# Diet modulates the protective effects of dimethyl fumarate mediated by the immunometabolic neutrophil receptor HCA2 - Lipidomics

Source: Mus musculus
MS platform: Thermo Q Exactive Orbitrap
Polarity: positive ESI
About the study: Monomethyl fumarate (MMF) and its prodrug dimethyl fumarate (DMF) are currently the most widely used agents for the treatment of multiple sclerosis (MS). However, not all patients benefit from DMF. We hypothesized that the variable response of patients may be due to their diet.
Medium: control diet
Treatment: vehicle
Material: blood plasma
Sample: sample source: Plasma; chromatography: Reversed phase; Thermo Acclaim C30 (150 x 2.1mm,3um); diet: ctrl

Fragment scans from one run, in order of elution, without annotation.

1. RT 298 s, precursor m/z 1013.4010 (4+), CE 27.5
s (>33%) at m/z 309.2788.
m (8-33%) at m/z 2337.3955, 2774.7524, 1087.4077, 508.6789, 310.2833, 406.9157.

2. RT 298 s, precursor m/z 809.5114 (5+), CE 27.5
s (>33%) at m/z 309.2794.
m (8-33%) at m/z 3628.6785, 1529.1259, 1862.6458, 397.5315, 609.5076, 305.1256, 310.2839, 312.2558.

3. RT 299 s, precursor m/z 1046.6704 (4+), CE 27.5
s (>33%) at m/z 309.2795.
m (8-33%) at m/z 2402.1606, 1677.0094, 629.1219, 878.4631, 468.5440, 905.8128, 310.2795, 305.6311, 714.5040, 302.9100.

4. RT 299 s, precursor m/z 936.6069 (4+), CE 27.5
s (>33%) at m/z 309.2800.
m (8-33%) at m/z 310.2834, 531.9098, 1014.1566, 649.4689, 536.8259, 307.2646, 526.7421.
w (<8%) at m/z 303.3811.

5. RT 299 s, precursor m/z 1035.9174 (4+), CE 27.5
s (>33%) at m/z 309.2787.
m (8-33%) at m/z 3050.4116, 2515.9062, 310.2838, 1800.1210, 678.9086, 1602.6968.

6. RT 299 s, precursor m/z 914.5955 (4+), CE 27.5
s (>33%) at m/z 309.2798.
m (8-33%) at m/z 310.2838, 508.6841, 3085.4858, 1595.5861, 2300.0720.
w (<8%) at m/z 279.9400.

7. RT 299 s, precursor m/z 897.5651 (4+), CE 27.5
s (>33%) at m/z 309.2795.
m (8-33%) at m/z 2150.2227, 1811.2002, 310.2845, 1075.8541, 465.1841, 386.4254.

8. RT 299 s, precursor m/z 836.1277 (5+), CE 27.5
s (>33%) at m/z 309.2788.
m (8-33%) at m/z 2577.0830, 3107.4736, 1728.2018, 310.2839, 2400.2109, 1742.2892, 1132.5870, 1978.7797, 803.9473, 984.9991, 713.8176, 328.8080, 424.2448.

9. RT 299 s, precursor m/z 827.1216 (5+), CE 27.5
s (>33%) at m/z 309.2794.
m (8-33%) at m/z 310.2831, 283.2619, 1466.9945, 889.9337, 508.8345, 433.1797.

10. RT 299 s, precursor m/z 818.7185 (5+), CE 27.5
s (>33%) at m/z 309.2790.
m (8-33%) at m/z 310.2836, 795.1865, 283.2627, 354.9506, 1154.1161, 321.5820, 622.9752, 977.5918, 463.2543, 351.5458, 287.1516.

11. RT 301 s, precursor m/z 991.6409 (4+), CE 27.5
s (>33%) at m/z 309.2793, 307.2641.
m (8-33%) at m/z 310.2819, 1593.1847, 371.2311, 437.2892, 987.9704, 564.0091, 497.8613, 287.8824, 288.3875.

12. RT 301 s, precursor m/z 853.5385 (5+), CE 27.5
s (>33%) at m/z 309.2791.
m (8-33%) at m/z 310.2838, 472.5160, 328.3808.

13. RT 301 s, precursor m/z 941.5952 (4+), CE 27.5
s (>33%) at m/z 309.2794.
m (8-33%) at m/z 310.2832, 3585.5386, 1808.1226.

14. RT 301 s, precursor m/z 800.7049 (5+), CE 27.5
s (>33%) at m/z 309.2801.
m (8-33%) at m/z 310.2835, 2864.6614, 2350.3826, 973.4360, 1132.8407, 898.3053, 616.6263, 508.9522, 362.8679, 283.2631, 325.2211.

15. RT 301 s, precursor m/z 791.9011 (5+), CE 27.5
s (>33%) at m/z 309.2799.
m (8-33%) at m/z 310.2828, 2633.7109, 283.2632, 1593.9152, 1911.8867, 477.9763, 552.3293.

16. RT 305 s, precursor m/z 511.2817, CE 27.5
s (>33%) at m/z 142.9389.
m (8-33%) at m/z 91.9532, 104.1074, 163.0792, 372.0391, 57.0785.

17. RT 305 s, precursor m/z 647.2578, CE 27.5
s (>33%) at m/z 164.9211, 232.9087.
m (8-33%) at m/z 142.9391.
w (<8%) at m/z 91.9492.

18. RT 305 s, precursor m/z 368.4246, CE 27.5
s (>33%) at m/z 368.4259.
m (8-33%) at m/z 91.9516.
w (<8%) at m/z 251.3287, 232.3645, 57.8524, 130.5448, 103.6808, 66.2770, 65.4137, 65.3416.

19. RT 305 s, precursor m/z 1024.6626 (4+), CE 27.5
s (>33%) at m/z 309.2798.
m (8-33%) at m/z 310.2842, 846.6834, 386.2938.

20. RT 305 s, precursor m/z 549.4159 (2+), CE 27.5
s (>33%) at m/z 377.1879, 133.0867, 433.2515, 89.0599, 91.9495, 91.9547.
m (8-33%) at m/z 351.0970, 521.4745, 204.8270, 545.5345, 653.3796, 129.3570, 144.3520, 625.0472.

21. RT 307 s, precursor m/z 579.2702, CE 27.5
s (>33%) at m/z 164.9212, 184.0742, 142.9388.
m (8-33%) at m/z 91.9527, 104.1073, 424.7319, 96.8845, 134.0462, 69.9005, 242.9343.

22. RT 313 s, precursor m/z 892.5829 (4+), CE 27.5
s (>33%) at m/z 309.2804.
m (8-33%) at m/z 283.2653, 856.9683, 310.2849, 307.2659, 483.7358, 437.5270, 363.2212, 342.7265, 348.8734.

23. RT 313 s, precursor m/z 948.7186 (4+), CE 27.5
s (>33%) at m/z 309.2791.
m (8-33%) at m/z 310.2834, 3194.1367, 3475.0750, 2815.4346, 3047.4741, 782.4409, 1347.0758, 283.2657, 688.6878, 414.3234, 315.9630, 307.2622, 375.2059.

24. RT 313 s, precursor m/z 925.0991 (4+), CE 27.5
s (>33%) at m/z 309.2793.
m (8-33%) at m/z 310.2839, 3615.0540, 2072.7188, 307.2649, 1867.6267, 327.2019, 1470.6327, 649.5215, 737.7012, 508.6143.

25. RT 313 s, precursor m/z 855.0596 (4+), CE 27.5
s (>33%) at m/z 309.2796.
m (8-33%) at m/z 310.2828, 508.4702, 307.2642, 3062.5396, 3340.8257, 2436.0649, 994.6558, 537.3841, 578.0076, 703.3690, 518.4721, 538.0699.
w (<8%) at m/z 748.7120.

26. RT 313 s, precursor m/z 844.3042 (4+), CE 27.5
s (>33%) at m/z 309.2800.
m (8-33%) at m/z 310.2836, 307.2627, 2611.5693, 2690.4849, 2622.9624, 508.7077, 557.7103, 455.9004, 308.9171, 491.6729, 527.8685, 329.6695.
w (<8%) at m/z 242.0026.

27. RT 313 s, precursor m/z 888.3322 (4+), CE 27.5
s (>33%) at m/z 309.2794.
m (8-33%) at m/z 310.2830, 3263.7434, 508.7340, 1493.9191, 1598.2196, 1597.7125.
w (<8%) at m/z 523.5475, 349.9397, 273.9890, 290.0100, 246.5637.

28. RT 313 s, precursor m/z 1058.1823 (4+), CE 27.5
s (>33%) at m/z 309.2799, 310.2847.
m (8-33%) at m/z 3274.5488, 3609.2539, 3698.5503, 2148.5244, 547.4723.

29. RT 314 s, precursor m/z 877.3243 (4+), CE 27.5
s (>33%) at m/z 309.2790.
m (8-33%) at m/z 310.2832, 1330.0417.
w (<8%) at m/z 1690.8306, 1147.4926, 1168.9482, 679.3882, 472.3829, 627.3961, 444.9380, 261.6777.

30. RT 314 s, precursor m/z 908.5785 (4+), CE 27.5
s (>33%) at m/z 309.2796, 908.5920.
m (8-33%) at m/z 310.2851, 2211.3010, 1557.2449, 508.3271, 875.8332, 1016.7452, 307.2638, 283.7339.
